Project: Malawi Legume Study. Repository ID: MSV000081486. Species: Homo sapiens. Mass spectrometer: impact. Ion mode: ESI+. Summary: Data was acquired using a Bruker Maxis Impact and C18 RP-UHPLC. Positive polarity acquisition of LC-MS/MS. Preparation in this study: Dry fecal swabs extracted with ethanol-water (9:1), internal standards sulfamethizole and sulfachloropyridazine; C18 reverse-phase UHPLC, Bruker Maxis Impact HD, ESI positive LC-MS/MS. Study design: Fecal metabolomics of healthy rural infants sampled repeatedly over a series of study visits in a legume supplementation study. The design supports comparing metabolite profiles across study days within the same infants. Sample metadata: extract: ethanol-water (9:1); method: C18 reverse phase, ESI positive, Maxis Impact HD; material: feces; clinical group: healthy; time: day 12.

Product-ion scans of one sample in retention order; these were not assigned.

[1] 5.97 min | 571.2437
mass:
153.129; 227.059; 272.204; 313.269; 322.189; 441.261; 526.263; 527.240; 569.453; 571.247
INTENSITY:
13; 73; 14; 23; 15; 14; 16; 11; 11; 100

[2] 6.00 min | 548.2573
mass:
120.079; 153.128; 232.042; 249.069; 250.071; 272.202; 273.205; 300.161; 300.195; 301.198
INTENSITY:
59; 84; 60; 100; 21; 58; 16; 12; 89; 19

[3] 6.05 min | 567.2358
mass:
83.045; 157.031; 201.997; 237.876; 339.092; 351.784; 437.206; 439.790; 453.230; 567.235
INTENSITY:
10; 9; 9; 15; 11; 11; 10; 9; 11; 100

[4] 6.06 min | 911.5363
mass:
212.105; 310.091; 323.024; 364.292; 366.136; 367.287; 503.217; 567.147; 822.214; 867.248
INTENSITY:
16; 10; 12; 11; 13; 100; 10; 10; 10; 10

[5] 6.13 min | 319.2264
mass:
86.097; 109.096; 172.044; 255.998; 275.151; 281.757; 287.054; 306.665; 310.826; 319.225
INTENSITY:
13; 10; 9; 10; 21; 13; 8; 12; 10; 100

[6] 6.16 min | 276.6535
mass:
136.936; 139.033; 147.041; 149.022; 158.040; 175.030; 198.971; 228.982; 255.220; 268.145
INTENSITY:
100; 43; 46; 64; 51; 54; 69; 46; 54; 69

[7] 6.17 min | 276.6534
mass:
93.069; 123.118; 167.005; 184.073; 189.165; 190.964; 215.987; 228.981; 239.235; 274.054
INTENSITY:
100; 88; 63; 90; 70; 65; 68; 90; 88; 65

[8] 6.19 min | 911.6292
mass:
104.106; 115.074; 203.017; 249.162; 353.201; 496.349; 518.326; 678.362; 858.430; 911.639
INTENSITY:
32; 9; 13; 11; 10; 17; 11; 12; 11; 100

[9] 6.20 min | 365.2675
mass:
82.925; 91.054; 125.005; 241.115; 278.911; 286.034; 292.138; 318.317; 363.180; 365.265
INTENSITY:
9; 8; 9; 8; 10; 9; 8; 8; 12; 100

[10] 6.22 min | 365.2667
mass:
110.068; 263.225; 302.233; 309.180; 311.186; 323.098; 343.177; 349.298; 363.174; 365.268
INTENSITY:
2; 3; 3; 3; 3; 2; 3; 2; 3; 100

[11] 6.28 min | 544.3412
mass:
104.109; 146.981; 371.007; 427.210; 459.660; 485.265; 486.271; 541.215; 541.336; 542.343
INTENSITY:
46; 35; 20; 20; 20; 100; 50; 22; 20; 41

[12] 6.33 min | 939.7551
mass:
339.222; 340.227; 345.237; 357.231; 358.236; 375.243; 376.246; 639.489; 640.491; 641.496
INTENSITY:
30; 7; 9; 39; 9; 22; 6; 100; 45; 9

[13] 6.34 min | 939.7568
mass:
321.208; 322.213; 339.223; 340.224; 357.235; 358.235; 375.244; 639.490; 640.494; 641.495
INTENSITY:
10; 9; 58; 16; 62; 9; 29; 100; 42; 17

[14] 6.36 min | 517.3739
mass:
104.106; 125.000; 146.985; 184.047; 184.075; 437.336; 459.251; 460.261; 514.299; 517.372
INTENSITY:
39; 17; 5; 8; 100; 6; 17; 14; 9; 89

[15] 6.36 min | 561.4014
mass:
122.027; 147.114; 224.143; 228.147; 255.147; 258.029; 282.032; 283.269; 539.310; 561.394
INTENSITY:
11; 11; 11; 10; 10; 14; 11; 12; 11; 100

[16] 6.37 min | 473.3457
mass:
101.070; 117.092; 175.131; 211.099; 217.045; 247.089; 268.084; 295.981; 299.159; 473.349
INTENSITY:
9; 16; 14; 8; 11; 10; 9; 9; 9; 100

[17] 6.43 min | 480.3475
mass:
104.110; 124.997; 184.073; 228.984; 299.261; 310.307; 339.293; 341.307; 478.327; 480.350
INTENSITY:
15; 11; 27; 9; 9; 8; 15; 21; 8; 100

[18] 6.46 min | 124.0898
mass:
83.058; 84.958; 107.060; 113.963; 124.087
INTENSITY:
5; 5; 5; 5; 100

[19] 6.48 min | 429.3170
mass:
159.030; 251.164; 343.223; 355.168; 355.218; 371.189; 407.208; 426.361; 427.363; 429.322
INTENSITY:
6; 7; 8; 7; 15; 11; 8; 15; 8; 100

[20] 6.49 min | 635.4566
mass:
321.238; 337.103; 337.207; 338.104; 338.211; 355.217; 356.221; 373.225; 374.232; 635.456
INTENSITY:
9; 61; 9; 12; 8; 82; 32; 72; 13; 100

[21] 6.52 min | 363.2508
mass:
142.999; 144.088; 189.085; 229.130; 270.115; 310.152; 311.139; 313.121; 351.126; 363.254
INTENSITY:
11; 12; 10; 9; 9; 8; 8; 10; 7; 100

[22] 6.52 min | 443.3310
mass:
123.045; 182.080; 321.321; 322.332; 354.174; 355.210; 378.048; 409.227; 416.260; 443.335
INTENSITY:
4; 11; 5; 4; 5; 6; 6; 5; 5; 100

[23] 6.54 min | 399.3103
mass:
85.029; 115.968; 161.095; 172.950; 261.009; 305.036; 351.259; 355.405; 386.235; 399.304
INTENSITY:
12; 7; 5; 5; 5; 5; 6; 5; 5; 100

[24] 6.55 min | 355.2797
mass:
121.073; 220.939; 230.138; 238.867; 270.177; 283.104; 313.145; 331.305; 346.203; 355.283
INTENSITY:
9; 15; 9; 9; 10; 9; 12; 11; 9; 100

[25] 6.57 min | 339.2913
mass:
85.022; 125.098; 142.161; 167.101; 246.908; 279.236; 280.232; 337.067; 337.107; 339.291
INTENSITY:
6; 6; 7; 6; 6; 17; 10; 7; 100; 7

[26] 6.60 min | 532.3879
mass:
79.054; 136.076; 147.114; 168.935; 183.137; 195.007; 233.914; 451.229; 453.081; 473.310
INTENSITY:
57; 65; 52; 52; 61; 100; 61; 54; 67; 59

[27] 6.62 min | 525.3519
mass:
104.106; 106.051; 117.090; 124.999; 184.074; 327.202; 341.306; 522.356; 523.363; 525.359
INTENSITY:
41; 18; 14; 13; 72; 14; 39; 67; 19; 100

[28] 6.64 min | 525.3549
mass:
104.108; 106.047; 124.999; 184.072; 185.080; 341.286; 341.307; 482.366; 522.352; 525.351
INTENSITY:
17; 10; 21; 90; 11; 11; 17; 13; 65; 100

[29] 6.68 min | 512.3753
mass:
104.111; 125.000; 133.084; 184.074; 186.123; 245.204; 327.204; 337.284; 510.356; 512.377
INTENSITY:
13; 13; 9; 23; 10; 9; 9; 11; 51; 100

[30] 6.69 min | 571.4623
mass:
80.945; 87.048; 89.058; 133.084; 134.088; 300.300; 313.274; 371.225; 553.442; 571.454
INTENSITY:
14; 14; 30; 25; 16; 14; 69; 100; 15; 34
